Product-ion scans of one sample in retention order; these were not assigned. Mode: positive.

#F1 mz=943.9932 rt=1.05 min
**s (> 40 %)** 943.995
**w (≤ 10 %)** 285.883, 585.783, 608.639, 632.854, 642.776, 650.935, 654.687, 655.654, 670.730, 674.850, 684.718, 696.525, 716.900, 719.732, 748.545, 754.657, 806.989

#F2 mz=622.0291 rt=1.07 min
**s (> 40 %)** 622.032
**m (10–40 %)** 317.394, 330.985, 382.994, 393.961, 394.974, 415.882, 476.867, 485.816, 539.995, 558.014
**w (≤ 10 %)** 267.922, 291.936, 332.961, 375.034, 386.843, 453.854, 500.804

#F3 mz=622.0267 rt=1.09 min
**s (> 40 %)** 622.028
**m (10–40 %)** 351.964, 358.716, 378.861, 501.024, 540.025, 558.014, 586.819
**w (≤ 10 %)** 280.856, 338.899, 349.969, 395.004, 466.277, 493.237, 497.925, 502.861, 507.982, 539.017

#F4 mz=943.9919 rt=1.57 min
**s (> 40 %)** 943.996
**w (≤ 10 %)** 206.085, 270.916, 458.832, 602.730, 606.837, 621.810, 634.779, 635.367, 654.694, 667.902, 744.622, 744.903, 760.719, 820.827, 834.954, 849.052

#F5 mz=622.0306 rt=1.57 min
**s (> 40 %)** 622.033
**m (10–40 %)** 287.942, 313.033, 350.878, 383.944, 384.108, 388.056, 393.986, 413.964, 417.975, 442.777, 442.890, 456.028, 478.997, 534.063, 539.999, 543.862
**w (≤ 10 %)** 528.892

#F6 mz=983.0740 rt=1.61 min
**s (> 40 %)** 921.999
**m (10–40 %)** 400.791, 422.411, 630.785, 630.903, 669.765, 717.903, 924.996, 944.018
**w (≤ 10 %)** 586.805, 662.025, 732.643, 807.705, 812.779, 922.323, 923.010, 980.058

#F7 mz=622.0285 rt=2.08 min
**s (> 40 %)** 622.033
**m (10–40 %)** 290.930, 310.010, 339.224, 376.927, 388.446, 392.864, 415.983, 436.949, 452.038, 477.997, 503.215, 524.192, 540.010, 576.267
**w (≤ 10 %)** 413.004, 434.967, 519.996

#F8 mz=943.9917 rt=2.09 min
**s (> 40 %)** 943.998
**m (10–40 %)** 193.051, 589.111, 604.958, 630.762, 640.884, 680.783, 685.638, 706.909, 893.899
**w (≤ 10 %)** 555.095, 635.038, 686.836, 713.735, 746.770, 802.737, 806.008, 810.798

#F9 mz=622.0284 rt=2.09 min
**s (> 40 %)** 622.028
**m (10–40 %)** 321.245, 353.386, 371.940, 388.981, 395.014, 455.974, 474.732, 507.906, 512.934, 524.976, 540.999, 558.015
**w (≤ 10 %)** 392.836, 437.037, 477.907, 529.865, 531.154

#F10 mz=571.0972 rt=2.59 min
**s (> 40 %)** 301.073
**m (10–40 %)** 293.013, 302.073
**w (≤ 10 %)** 204.041, 279.084, 293.171, 294.021, 295.014, 298.066, 303.054, 319.082, 324.977, 405.039, 421.021, 434.854, 496.501, 528.004, 552.974

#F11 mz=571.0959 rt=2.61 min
**s (> 40 %)** 301.072
**m (10–40 %)** 293.012, 302.074
**w (≤ 10 %)** 186.036, 226.025, 279.093, 303.069

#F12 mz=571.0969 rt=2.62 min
**s (> 40 %)** 301.072
**m (10–40 %)** 293.013, 302.076
**w (≤ 10 %)** 226.022, 279.090, 303.070

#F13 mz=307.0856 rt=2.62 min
**s (> 40 %)** 204.047, 241.106, 307.085
**m (10–40 %)** 184.006, 206.038, 213.112, 242.108
**w (≤ 10 %)** 175.150, 186.029, 195.976, 205.868, 212.110, 214.094, 214.115

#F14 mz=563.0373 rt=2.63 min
**s (> 40 %)** 293.015
**m (10–40 %)** 187.045, 279.092, 285.092, 311.022, 313.024, 326.989, 363.010, 388.972, 517.551
**w (≤ 10 %)** 204.048, 281.100, 294.027, 295.027, 309.984, 344.939, 364.010, 450.980

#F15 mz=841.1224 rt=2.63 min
**s (> 40 %)** 301.073
**m (10–40 %)** 293.013, 302.075
**w (≤ 10 %)** 279.090, 294.014, 303.068, 311.024

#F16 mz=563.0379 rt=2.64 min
**s (> 40 %)** 293.014
**m (10–40 %)** 279.088, 294.015, 295.011, 308.981
**w (≤ 10 %)** 213.982, 280.097, 290.019, 291.118, 309.974, 310.971, 311.035, 326.994, 338.051, 344.997, 363.015, 364.017, 503.961

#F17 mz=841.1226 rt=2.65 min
**s (> 40 %)** 301.073
**m (10–40 %)** 293.013, 302.076
**w (≤ 10 %)** 294.014, 295.008, 303.072, 311.023

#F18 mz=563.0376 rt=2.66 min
**s (> 40 %)** 293.013
**m (10–40 %)** 271.030, 363.013
**w (≤ 10 %)** 294.013, 295.007, 308.989, 309.974, 311.027, 326.989, 345.000, 364.016

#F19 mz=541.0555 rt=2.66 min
**s (> 40 %)** 271.031
**m (10–40 %)** 272.034, 273.026

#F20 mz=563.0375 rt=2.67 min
**s (> 40 %)** 293.014
**m (10–40 %)** 294.015, 295.008
**w (≤ 10 %)** 271.035, 308.973, 311.020, 326.990, 344.997, 363.012, 365.007

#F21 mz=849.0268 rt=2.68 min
**s (> 40 %)** 301.073
**m (10–40 %)** 293.012, 302.077, 326.988, 579.006, 597.016
**w (≤ 10 %)** 271.032, 304.077, 308.991, 315.000, 363.012, 443.989, 462.010, 581.012, 598.019, 599.003, 618.988, 808.000

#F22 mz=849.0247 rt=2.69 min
**s (> 40 %)** 301.073
**m (10–40 %)** 293.017, 302.070, 308.988, 807.995
**w (≤ 10 %)** 271.032, 295.014, 303.064, 310.984, 314.994, 330.964, 579.001, 580.009, 581.001, 586.341, 597.000, 598.017, 663.992

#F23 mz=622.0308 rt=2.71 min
**s (> 40 %)** 622.031
**m (10–40 %)** 284.968, 314.993, 316.016, 363.037, 364.904, 393.958, 462.931, 539.996
**w (≤ 10 %)** 331.969, 363.950, 387.041, 428.189, 478.993, 490.716, 498.971, 505.034, 540.028

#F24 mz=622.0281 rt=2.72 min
**s (> 40 %)** 622.035
**m (10–40 %)** 276.945, 343.159, 344.977, 349.263, 350.963, 351.949, 354.865, 386.470, 393.966, 413.971, 494.045, 498.490, 507.978, 539.998, 561.173
**w (≤ 10 %)** 474.765, 475.045

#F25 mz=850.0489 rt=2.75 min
**s (> 40 %)** 808.003
**m (10–40 %)** 334.372, 596.731, 600.045, 601.917, 651.003, 675.985, 677.179, 808.988
**w (≤ 10 %)** 301.068, 533.818, 560.865, 563.016, 563.907, 660.150, 695.015, 776.636, 811.762

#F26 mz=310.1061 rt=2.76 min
**s (> 40 %)** 238.086
**m (10–40 %)** 210.056, 239.091, 282.073, 310.108
**w (≤ 10 %)** 182.057, 210.091, 283.076

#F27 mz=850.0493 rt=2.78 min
**s (> 40 %)** 807.997
**m (10–40 %)** 275.124, 353.002, 446.872, 458.939, 500.831, 504.759, 509.851, 516.006, 565.986, 584.944, 657.995, 664.926, 701.928, 808.994, 809.043, 810.000, 810.051

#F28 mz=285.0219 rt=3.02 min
**s (> 40 %)** 184.073
**m (10–40 %)** 175.032, 191.957, 219.045, 221.037
**w (≤ 10 %)** 202.015, 220.050

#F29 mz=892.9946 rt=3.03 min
**s (> 40 %)** 285.023, 624.995, 626.992
**m (10–40 %)** 307.008, 322.971, 328.993, 377.003, 476.487, 484.982, 606.988, 608.977, 626.005, 627.988, 628.987, 629.990, 646.979, 647.980, 648.977

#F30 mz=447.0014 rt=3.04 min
**s (> 40 %)** 285.026, 322.970, 340.979, 358.992, 376.999
**m (10–40 %)** 286.023, 287.016, 313.000, 324.969, 342.974, 358.939, 365.020, 365.125, 377.999, 378.990, 380.986, 408.965, 412.751

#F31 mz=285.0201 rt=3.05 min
**s (> 40 %)** 184.075, 191.961, 219.045
**m (10–40 %)** 170.070, 185.077, 222.058, 285.022
**w (≤ 10 %)** 200.894, 221.034, 221.105, 264.818, 269.011, 270.280

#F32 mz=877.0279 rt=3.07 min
**s (> 40 %)** 307.001, 309.002
**m (10–40 %)** 308.002, 310.002
**w (≤ 10 %)** 310.926, 327.010, 330.991, 331.108, 332.975, 402.928, 448.994, 512.953, 575.070, 611.040, 627.008, 645.452, 751.108, 785.182

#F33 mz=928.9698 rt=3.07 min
**s (> 40 %)** 608.976, 624.995, 625.994, 626.989
**m (10–40 %)** 285.025, 307.007, 342.978, 358.992, 377.014, 606.976, 608.004, 627.987, 628.967, 629.980, 643.947
**w (≤ 10 %)** 631.978, 700.848, 746.527

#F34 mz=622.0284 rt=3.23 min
**s (> 40 %)** 540.005, 622.026
**m (10–40 %)** 280.971, 351.964, 397.913, 405.457, 416.914, 475.989, 477.991, 558.013
**w (≤ 10 %)** 274.926, 298.857, 344.220, 415.991, 428.980, 456.994, 493.814, 610.647

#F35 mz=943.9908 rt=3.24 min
**s (> 40 %)** 943.999
**m (10–40 %)** 439.436, 769.793
**w (≤ 10 %)** 288.089, 404.973, 408.110, 534.681, 664.979, 671.758, 702.463, 739.290, 752.853, 811.000, 822.770, 824.857, 844.214, 864.812, 891.936

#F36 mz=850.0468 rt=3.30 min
**s (> 40 %)** 808.005
**m (10–40 %)** 524.914, 547.925, 556.906, 572.790, 619.784, 620.832, 653.891, 662.729, 804.939, 808.828, 808.984, 812.919
**w (≤ 10 %)** 504.689, 640.844, 671.681, 683.685, 754.939

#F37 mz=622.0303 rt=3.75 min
**s (> 40 %)** 622.025
**m (10–40 %)** 224.965, 401.011, 421.910, 445.103, 455.973, 540.008, 540.999, 558.012, 579.417
**w (≤ 10 %)** 370.968, 394.947, 427.885, 442.892, 477.121, 477.990, 498.941, 509.029

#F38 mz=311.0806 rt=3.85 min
**s (> 40 %)** 218.021, 230.079, 245.103, 311.079
**m (10–40 %)** 173.058, 236.034, 246.105, 247.106
**w (≤ 10 %)** 172.068, 173.089, 201.075, 215.071, 219.023, 220.022, 229.074, 232.098, 238.079, 257.025

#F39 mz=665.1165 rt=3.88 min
**s (> 40 %)** 355.045
**m (10–40 %)** 311.071, 333.077, 356.046, 357.041, 367.036, 373.052, 385.046, 387.000, 406.987, 504.082, 507.618, 513.574, 544.031, 559.029, 645.115, 659.133, 662.099

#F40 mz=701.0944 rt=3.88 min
**s (> 40 %)** 333.060, 355.044
**m (10–40 %)** 334.066, 356.048
**w (≤ 10 %)** 311.076, 335.064, 357.043, 373.059, 376.046, 385.046, 504.063, 513.063, 659.103, 665.080

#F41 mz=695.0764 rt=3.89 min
**s (> 40 %)** 385.047, 659.099
**m (10–40 %)** 349.028, 367.036, 368.041, 660.102, 661.107
**w (≤ 10 %)** 333.059, 350.025, 351.003, 386.048, 403.014, 514.062, 608.962, 660.842, 661.090, 677.132, 688.117

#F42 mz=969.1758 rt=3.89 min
**s (> 40 %)** 333.061, 659.099, 660.102
**m (10–40 %)** 311.084, 334.060, 355.044, 356.039, 367.032, 385.049, 504.228, 504.550, 554.057, 658.504, 661.097, 681.085, 682.088, 770.566, 803.143

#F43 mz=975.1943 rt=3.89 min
**s (> 40 %)** 355.043
**m (10–40 %)** 333.062, 356.046
**w (≤ 10 %)** 334.066, 357.043

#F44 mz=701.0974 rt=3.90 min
**s (> 40 %)** 333.063, 355.044
**m (10–40 %)** 334.064, 356.047
**w (≤ 10 %)** 245.097, 272.830, 291.152, 311.085, 333.139, 357.044, 373.060, 385.057, 388.054, 389.034, 393.321, 408.897, 561.058, 681.093

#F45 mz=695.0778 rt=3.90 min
**s (> 40 %)** 385.044, 659.100
**m (10–40 %)** 333.066, 355.055, 367.035, 385.098, 385.211, 386.060, 403.013, 513.072, 525.033, 577.420, 660.092, 661.107
**w (≤ 10 %)** 468.021, 514.591, 530.093, 584.057

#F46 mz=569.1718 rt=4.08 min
**s (> 40 %)** 291.090, 398.127
**m (10–40 %)** 187.037, 211.087, 227.125, 244.105, 285.035, 334.187, 345.913, 347.907, 387.855, 399.134, 400.128, 400.919, 419.899, 439.325, 462.877, 487.227

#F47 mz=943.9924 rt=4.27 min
**s (> 40 %)** 943.990
**m (10–40 %)** 183.941, 292.850, 508.987, 618.119, 644.733, 668.969, 679.701, 786.999, 790.757, 852.902
**w (≤ 10 %)** 399.176, 550.095, 590.835, 718.908, 744.669, 759.112, 853.763

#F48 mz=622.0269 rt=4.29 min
**s (> 40 %)** 622.036
**m (10–40 %)** 295.924, 385.828, 418.946, 426.426, 448.817, 540.009
**w (≤ 10 %)** 366.793, 407.058, 446.755, 481.164, 486.972, 491.910, 495.997, 510.888, 535.870, 558.033, 587.053

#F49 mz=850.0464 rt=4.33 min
**s (> 40 %)** 807.997
**m (10–40 %)** 292.837, 433.851, 484.089, 555.218, 570.827, 571.868, 587.761, 599.896, 612.932, 628.715, 636.743, 734.457, 787.978, 805.943, 810.013
**w (≤ 10 %)** 506.070, 620.959

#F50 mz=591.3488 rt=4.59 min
**s (> 40 %)** 278.190
**m (10–40 %)** 233.133, 279.193
**w (≤ 10 %)** 234.136

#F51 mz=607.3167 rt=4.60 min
**s (> 40 %)** 278.190, 279.192
**m (10–40 %)** 233.131
**w (≤ 10 %)** 191.066, 210.052, 279.267, 300.164, 342.877, 356.998, 364.424, 383.020, 397.820, 400.950, 420.882, 481.035, 482.916, 529.025, 542.048

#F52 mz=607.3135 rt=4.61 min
**s (> 40 %)** 278.190
**m (10–40 %)** 233.127, 234.136, 279.195, 325.135, 335.122, 372.991
**w (≤ 10 %)** 178.072, 206.862, 236.149, 294.241, 294.935, 322.903, 352.036, 381.011, 407.941, 571.038, 584.266

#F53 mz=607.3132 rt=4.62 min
**s (> 40 %)** 278.190
**m (10–40 %)** 233.134, 279.194
**w (≤ 10 %)** 179.138, 191.081, 253.060, 272.118, 280.188, 334.095, 347.950, 369.031, 376.959, 402.030, 402.949, 437.034, 440.122, 448.942, 533.893

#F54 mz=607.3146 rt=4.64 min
**s (> 40 %)** 278.187
**m (10–40 %)** 233.125, 344.965, 432.125, 465.437, 497.101, 542.939
**w (≤ 10 %)** 272.934, 279.198, 333.996, 352.108, 364.914, 386.146, 392.010, 392.780, 427.874, 469.019, 490.570

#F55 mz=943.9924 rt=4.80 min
**s (> 40 %)** 943.995
**m (10–40 %)** 516.737, 622.891, 652.880, 662.686, 668.639, 683.978, 708.976, 723.955, 737.964, 739.132, 745.970, 791.012, 850.859, 881.954
**w (≤ 10 %)** 531.992, 698.963, 808.764

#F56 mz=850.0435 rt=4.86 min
**s (> 40 %)** 807.998
**m (10–40 %)** 358.124, 507.819, 527.022, 613.767, 616.723, 663.433, 681.024, 696.812, 733.041, 746.918, 808.997
**w (≤ 10 %)** 369.100, 514.783, 529.914, 645.788, 724.915, 775.971

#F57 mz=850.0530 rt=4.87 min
**s (> 40 %)** 808.000
**m (10–40 %)** 326.220, 415.056, 603.000, 626.879, 698.927, 725.005, 726.035, 753.001, 809.017
**w (≤ 10 %)** 213.043, 361.062, 466.793, 508.889, 576.835, 636.722, 699.384, 721.025

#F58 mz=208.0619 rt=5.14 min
**s (> 40 %)** 184.112
**m (10–40 %)** 185.017, 188.050, 189.015, 193.074, 194.102, 196.110

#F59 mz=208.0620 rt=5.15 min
**s (> 40 %)** 184.109
**m (10–40 %)** 183.105, 187.545, 188.049, 196.552

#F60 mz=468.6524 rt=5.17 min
**s (> 40 %)** 319.093, 328.099, 329.101
**m (10–40 %)** 247.038, 268.087, 299.023, 319.758, 320.097, 325.781, 328.144, 334.086, 354.113, 357.171, 367.980, 374.050, 374.097, 424.015, 448.747

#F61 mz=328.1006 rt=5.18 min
**s (> 40 %)** 268.097, 319.098, 328.098
**m (10–40 %)** 269.103
**w (≤ 10 %)** 188.818, 216.124, 267.159, 274.973, 285.268, 286.104, 294.118, 295.199, 310.078, 310.920, 311.183, 312.949, 313.200, 319.243

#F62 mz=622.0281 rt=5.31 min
**s (> 40 %)** 622.028
**m (10–40 %)** 228.977, 271.042, 373.064, 391.962, 447.923, 523.500, 529.172, 541.013, 605.314
**w (≤ 10 %)** 285.191, 361.863, 373.984, 387.026, 455.857, 455.976, 515.464, 540.001

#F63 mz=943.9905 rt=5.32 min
**s (> 40 %)** 943.994
**m (10–40 %)** 337.097, 391.103, 421.046, 472.273, 477.929, 655.916, 672.976, 682.609, 683.637, 703.891, 705.000, 708.803, 741.963, 743.950, 843.815, 847.102, 858.917

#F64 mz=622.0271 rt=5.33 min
**s (> 40 %)** 622.027
**m (10–40 %)** 221.131, 316.965, 363.058, 392.835, 401.359, 407.060, 413.969, 459.982, 477.982, 486.821, 500.307, 506.536, 513.041, 517.197, 533.878, 545.056, 545.234

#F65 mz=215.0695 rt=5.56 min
**s (> 40 %)** 184.110, 212.105
**m (10–40 %)** 168.093
**w (≤ 10 %)** 177.049, 181.043, 185.114, 187.135, 194.093, 200.127, 201.076, 204.062, 212.073, 213.120

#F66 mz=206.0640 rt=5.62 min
**s (> 40 %)** 182.097, 184.117
**m (10–40 %)** 195.567

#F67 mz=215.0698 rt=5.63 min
**s (> 40 %)** 184.112, 212.108
**m (10–40 %)** 190.051, 213.109
**w (≤ 10 %)** 172.036, 180.079, 182.213, 183.107, 185.114, 188.112, 190.124, 195.058, 204.062, 211.100

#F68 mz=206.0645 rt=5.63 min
**s (> 40 %)** 184.112, 194.092

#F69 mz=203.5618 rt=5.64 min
**s (> 40 %)** 181.038, 182.093, 184.115, 185.118, 186.051

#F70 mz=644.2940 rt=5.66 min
**s (> 40 %)** 268.096
**m (10–40 %)** 269.101, 286.103, 314.135, 336.121
**w (≤ 10 %)** 211.097, 212.111, 287.115, 315.150, 333.109, 337.148, 342.114, 342.654, 362.005, 406.067, 420.839, 470.101, 489.676

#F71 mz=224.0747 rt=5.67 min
**s (> 40 %)** 184.109, 202.870, 212.107
**m (10–40 %)** 202.799

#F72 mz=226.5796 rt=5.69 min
**s (> 40 %)** 184.111, 212.102
**m (10–40 %)** 167.068, 213.111

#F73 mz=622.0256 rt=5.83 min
**s (> 40 %)** 622.024
**m (10–40 %)** 205.068, 221.129, 322.104, 325.031, 331.952, 340.802, 370.833, 384.984, 415.971, 422.354, 429.153, 436.954, 461.838, 477.993, 539.999, 558.026
**w (≤ 10 %)** 395.908

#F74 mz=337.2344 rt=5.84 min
**s (> 40 %)** 337.234
**m (10–40 %)** 175.035, 224.127, 265.113, 277.189, 308.082, 321.204
**w (≤ 10 %)** 198.187, 199.147, 240.971, 319.200, 334.868

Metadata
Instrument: maXis
This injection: run type: standard; method: C18 reversed phase, ESI, maXis Q-TOF
Dataset: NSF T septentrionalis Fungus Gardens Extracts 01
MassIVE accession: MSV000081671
